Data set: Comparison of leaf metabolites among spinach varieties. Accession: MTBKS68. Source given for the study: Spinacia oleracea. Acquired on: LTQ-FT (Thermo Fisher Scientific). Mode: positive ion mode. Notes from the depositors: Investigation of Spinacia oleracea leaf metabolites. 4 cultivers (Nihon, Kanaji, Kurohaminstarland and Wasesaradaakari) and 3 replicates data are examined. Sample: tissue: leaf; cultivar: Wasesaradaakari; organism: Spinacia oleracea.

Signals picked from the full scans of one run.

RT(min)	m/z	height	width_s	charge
15.18	198.185	1.0e4	20	-
15.21	142.097	9.9e3	26	-
15.21	612.227	9.0e3	37	-
15.26	448.188	4.0e4	9	-
15.26	377.041	3.0e4	22	-
15.26	609.263	1.1e4	41	-
15.29	323.109	9.3e3	10	-
15.29	621.276	8.5e3	43	-
15.29	143.118	8.5e3	26	-
15.36	811.884	3.9e3	21	-
15.39	224.185	1.8e4	67	-
15.39	304.641	7.0e3	77	-
15.39	188.018	6.8e3	51	-
15.43	266.232	4.0e4	31	-
15.43	359.752	7.4e3	26	-
15.48	236.184	2.0e4	7	-
15.48	359.747	7.1e3	22	-
15.48	392.287	5.4e3	21	-
15.48	1140.651	5.3e3	34	-
15.51	434.724	2.9e4	9	2
15.51	198.185	1.2e4	19	-
15.51	294.264	1.1e4	21	-
15.51	368.155	1.1e4	15	-
15.54	143.118	7.4e3	29	-
15.54	376.045	4.3e3	13	-
15.54	189.018	3.6e3	60	-
15.58	469.353	1.5e4	22	-
15.58	539.618	7.6e3	43	-
15.58	1123.675	5.0e3	24	-
15.58	380.023	4.9e3	82	-
15.61	236.184	2.2e4	28	-
15.61	381.035	1.0e4	35	-
15.61	818.911	5.5e3	22	-
15.65	249.206	1.8e4	64	-
15.65	499.265	1.4e4	9	-
15.65	394.333	8.7e3	36	-
15.65	267.236	6.9e3	66	-
15.70	142.097	1.3e4	22	-
15.73	541.484	1.3e4	8	-
15.73	551.350	7.7e3	54	-
15.73	415.197	7.4e3	22	-
15.76	224.185	1.4e4	18	-
15.83	198.185	1.3e4	22	-
15.83	195.087	6.1e3	76	-
15.86	392.148	1.7e4	11	-
15.91	903.210	1.3e4	25	-
15.94	394.327	7.5e3	57	-
15.97	379.038	2.8e4	22	-
15.97	256.175	2.6e4	10	-
15.97	224.185	1.4e4	9	-
15.97	188.019	8.1e3	42	-
15.97	207.159	7.0e3	24	-
15.97	459.208	5.4e3	10	-
16.00	810.448	5.4e3	66	-
16.03	392.148	2.5e4	9	-
16.03	198.185	1.2e4	70	-
16.06	540.600	3.2e3	13	-
16.10	391.284	1.3e4	79	-
16.10	609.264	1.2e4	40	-
16.15	393.586	1.1e4	13	-
16.15	378.042	6.3e3	135	-
16.15	811.437	4.5e3	20	-
16.18	786.163	2.7e4	13	-
16.18	342.175	2.5e4	19	-
16.22	460.090	2.1e4	16	-
16.22	810.898	1.1e4	32	-
16.25	376.034	2.8e4	29	-
16.25	1119.724	1.7e4	143	1
16.25	294.264	1.4e4	16	-
16.25	810.933	7.5e3	18	-
16.25	312.155	5.5e3	10	-
16.28	469.353	1.6e4	126	1
16.28	380.023	5.3e3	15	-
16.31	336.816	4.3e4	8	-
16.31	142.097	1.6e4	20	-
16.31	465.201	1.6e4	10	-
16.31	609.263	1.4e4	20	-
16.31	224.185	1.3e4	14	-
16.31	381.035	1.2e4	25	-
16.31	539.619	8.3e3	22	-
16.31	818.412	8.3e3	18	-
16.31	189.018	5.8e3	34	-
16.34	413.141	2.5e4	14	-
16.34	378.026	1.2e4	138	-
16.34	143.118	8.2e3	48	-
16.34	346.152	7.5e3	12	-
16.34	207.159	6.3e3	27	-
16.34	188.019	6.0e3	35	-
16.39	810.432	1.0e4	31	-
16.42	517.227	2.9e4	11	-
16.42	346.157	1.2e4	14	-
16.42	388.123	9.2e3	10	-
16.42	405.208	4.8e3	46	-
16.45	1118.720	2.8e4	145	-
16.45	142.097	1.4e4	25	-
16.45	359.749	7.5e3	14	-
16.49	249.206	1.7e4	56	-
16.49	811.381	6.5e3	67	-
16.49	1123.674	5.0e3	21	-
16.52	288.134	2.2e4	8	-
